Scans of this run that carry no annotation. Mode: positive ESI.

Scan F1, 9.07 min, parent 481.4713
481.4680	999
282.2740	534
226.2210	432
283.2816	300
129.0581	178
112.1217	167
253.2803	159
447.4319	157
461.3362	153
445.4708	150
215.1790	141
479.3828	141
309.3324	138
447.4560	138
189.1647	136
443.4258	131
225.2272	125
310.3027	125

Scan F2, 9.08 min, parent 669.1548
355.0685	999
223.0611	648
356.0709	478
372.0983	436
644.5933	405
303.2698	382
371.1171	378
171.0123	370
208.0306	370
371.2436	336
219.1694	320
447.0833	320
100.0760	301
257.2124	297
285.0132	281
173.1164	266
575.3803	262
369.2661	259

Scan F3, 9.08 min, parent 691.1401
120.9995	999
689.5063	910
135.0631	877
671.5003	843
366.1917	810
227.0430	710
187.0231	688
356.0906	677
421.3463	677
533.3828	644
687.5288	633
443.3398	544
673.6753	533
688.6103	533
688.7593	533
308.1548	511
656.3481	500
627.4620	488

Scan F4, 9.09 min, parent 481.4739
481.4790	999
226.2169	717
198.1843	686
310.3099	487
323.3265	478
279.2703	469
174.1308	408
234.1572	382
152.0801	374
438.4301	374
95.0470	365
347.2962	360
98.1075	356
139.1626	348
424.4180	343
465.4467	343
283.2875	330
307.2614	330

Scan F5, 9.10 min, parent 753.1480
753.1535	999
413.2041	130
637.3562	120
702.5634	108
223.0582	105
514.3960	104
311.2277	98
692.4390	95
194.0825	92
277.1335	83
371.1015	82
349.2475	81
357.0674	78
663.4704	77
269.0075	75
751.5037	75
373.2419	74
750.4595	74

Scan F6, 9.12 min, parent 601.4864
601.4828	999
531.4049	374
178.9980	346
123.1098	276
282.1050	218
180.9794	176
599.4115	170
229.0020	136
97.1021	132
164.9865	130
142.1286	124
195.0022	123
532.4142	122
218.1492	114
466.3784	104
195.9870	99
583.4326	99
421.2338	98

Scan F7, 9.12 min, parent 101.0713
101.0712	999
98.0081	131
83.0834	104

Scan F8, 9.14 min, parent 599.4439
531.4084	999
178.9989	800
532.4108	462
597.4691	355
195.0466	227
194.9945	208
196.9759	208
470.2871	182
526.4604	178
197.0023	173
215.9832	169
285.2402	162
386.1708	158
281.0992	156
101.0705	154
179.9958	154
331.1489	149
307.1921	137

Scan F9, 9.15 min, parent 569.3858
569.3869	999
327.1988	557
310.3204	510
567.4124	475
566.5642	464
169.2016	392
567.4723	280
377.2661	269
327.3174	252
535.3955	247
301.3140	241
423.2883	222
283.2828	211
332.1978	203
331.1320	198
567.6318	198
553.4410	187
335.2724	181

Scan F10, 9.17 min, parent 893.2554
355.0674	999
356.0715	680
281.0504	439
429.0876	426
359.0421	398
266.9938	371
299.0566	328
445.1159	314
357.0652	290
371.1026	256
719.9516	251
225.0440	240
360.0286	237
874.6710	232
267.9975	206
297.0828	204
301.0634	196
413.1200	180

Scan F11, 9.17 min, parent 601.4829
601.4846	999
583.4316	899
531.4048	563
585.4293	316
472.3086	307
532.4115	273
471.2975	270
415.2379	262
180.9817	261
179.0003	231
584.4361	190
289.0987	176
179.9972	166
194.9944	153
214.9934	148
195.0565	141
123.0960	136
599.5380	134

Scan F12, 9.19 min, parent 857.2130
855.2121	999
857.2051	830
679.4575	213
112.1211	120
447.1189	118
563.3758	109
329.1784	107
355.0759	105
356.9954	104
505.3280	102
376.1215	99
163.1208	91
371.1010	90
739.4855	90
843.2843	88
285.0419	87
855.3248	87
373.1012	86

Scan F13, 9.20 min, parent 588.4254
156.1373	999
402.2239	274
231.1142	185
403.2310	103
100.0720	90
511.3962	88
222.0972	85
123.1160	79
448.4076	78
312.2531	77
399.3008	75
199.1628	73
213.1105	73
586.4505	73
516.4911	72
112.1185	62
177.1676	62
187.1289	61

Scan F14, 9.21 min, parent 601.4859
601.4786	999
179.0010	564
213.0047	363
194.9916	282
525.3497	282
599.4183	233
528.4633	205
401.2173	197
346.1599	192
583.4217	186
470.2961	176
236.0247	175
436.2862	164
265.0663	161
180.9852	159
357.1551	152
599.4816	150
529.4736	149

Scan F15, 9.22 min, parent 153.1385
153.1374	999
153.1052	196
153.0787	186
151.9502	125

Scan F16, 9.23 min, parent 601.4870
601.4857	999
178.9931	169
214.9860	131
228.9993	130
528.4882	130
197.0074	125
345.1707	114
213.0009	112
164.9831	112
599.4115	110
518.7098	106
194.9974	104
98.9816	97
223.0435	96
469.2894	95
210.9961	91
283.0799	88
525.3564	85

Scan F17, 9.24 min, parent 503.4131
503.4064	999
501.3805	218
77.0039	210
106.9982	162
111.1286	145
121.9967	136
317.2080	130
85.1017	109
108.9960	105
244.2001	92
400.9905	92
336.2199	90
447.3834	88
217.1940	83
204.0482	78
425.1353	78
193.1245	73
266.1975	73

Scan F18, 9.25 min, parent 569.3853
569.3896	999
402.1833	98
311.3134	87
329.1745	81
124.0860	71
567.5814	51
291.1983	43
95.0842	43
345.1631	40
125.0805	38
313.1980	38
283.2848	36
330.1863	31
407.1895	31
195.0938	30
263.2078	29
264.1984	28
291.8098	28

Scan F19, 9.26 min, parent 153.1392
153.1369	999
110.0718	259
136.0853	140

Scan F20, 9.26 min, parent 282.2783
282.2765	999
240.2618	190
241.2636	165
150.1354	121
227.2118	104
182.0979	103
253.0994	101
207.1068	44

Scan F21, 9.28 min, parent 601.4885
601.4849	999
194.9971	171
179.0063	133
118.1207	111
599.4220	108
585.4298	105
180.9948	104
282.1080	102
263.0957	101
204.1327	95
139.0448	94
239.1643	93
387.3247	88
599.5354	88
229.0090	87
531.5012	87
179.9909	85
213.0077	83

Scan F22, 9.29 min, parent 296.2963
296.2930	999
254.2798	320
113.1308	230
248.9965	202
264.2985	192
282.0309	185
111.1161	176
235.2551	173
111.0793	138
261.0810	123
167.1766	47
279.2248	38

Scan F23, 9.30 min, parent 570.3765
570.3749	999
402.1920	498
124.0893	378
157.1436	282
173.1660	262
183.1742	243
123.0555	210
567.4640	201
402.1584	188
261.2637	177
82.9941	162
310.3442	159
568.4890	151
329.1713	149
246.0463	142
314.9990	133
500.4528	127
524.5037	127

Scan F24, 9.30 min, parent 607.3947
495.2672	999
607.3937	604
327.0784	254
591.4932	254
439.2069	252
551.3374	244
552.3363	226
604.6196	208
100.0787	191
433.2239	191
289.1770	189
118.1222	187
605.4782	183
228.2007	179
112.9638	177
120.9942	173
394.1014	167
255.1566	165

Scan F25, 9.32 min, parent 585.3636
585.3599	999
313.1810	289
345.1521	278
347.1609	69
314.1822	52
346.1664	51
471.3051	46
416.2542	46
514.4703	41
583.4512	41
312.1745	38
127.9895	34
342.2453	34
362.1913	34
583.4199	33
582.4633	32
166.1237	31
333.1915	28

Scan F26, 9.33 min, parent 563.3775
120.9948	999
102.9863	339
289.1808	256
167.1820	183
122.9915	174
310.3130	123
282.2828	121
111.1178	90
99.1142	87
169.1987	60
561.4780	56
121.9980	50
290.1832	48
86.1026	47
561.4419	46
139.0069	45
146.9783	45
125.0862	44

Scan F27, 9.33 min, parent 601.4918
601.4858	999
194.9928	179
229.0069	169
164.9834	159
165.1679	142
123.0077	133
528.4698	126
163.1090	116
121.0021	112
214.9796	107
289.1655	106
599.4376	101
180.9792	98
165.0960	95
183.1780	86
598.4528	86
198.9889	77
582.5139	75

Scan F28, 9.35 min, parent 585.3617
585.3610	999
313.1826	193
345.1563	132
347.1487	61
225.1847	42
582.4557	42
240.1989	36
514.4619	35
343.2444	34
314.1806	34
109.1011	31
379.3920	30
519.4097	24
565.3768	24
551.5347	21
163.1110	21
311.1598	20
311.2953	19

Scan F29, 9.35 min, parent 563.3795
120.9944	999
282.2755	450
113.1300	274
289.1850	263
105.0041	161
293.1999	131
542.4457	112
122.9895	111
310.3298	108
140.1458	106
543.4786	101
311.3090	96
123.0139	92
261.1886	91
165.1710	86
544.4598	84
127.1449	83
369.3439	74

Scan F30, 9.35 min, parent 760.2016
355.0728	999
760.2082	829
281.0488	640
223.0616	455
371.1028	437
299.0626	417
356.0699	331
225.0399	249
372.1017	240
282.0567	220
297.0801	207
265.0213	202
757.5908	198
357.0657	195
758.5536	192
341.0198	151
267.0277	149
227.0348	142

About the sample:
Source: Homo sapiens
Acquired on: maXis
Dentition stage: Mixed
Extract: methanol-water (4:1)
Clinical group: severe dental caries
Material: saliva
Method: C18 reverse phase, ESI positive, maXis
Dataset: Children Saliva
Tags: Saliva Childhood Caries Health
MassIVE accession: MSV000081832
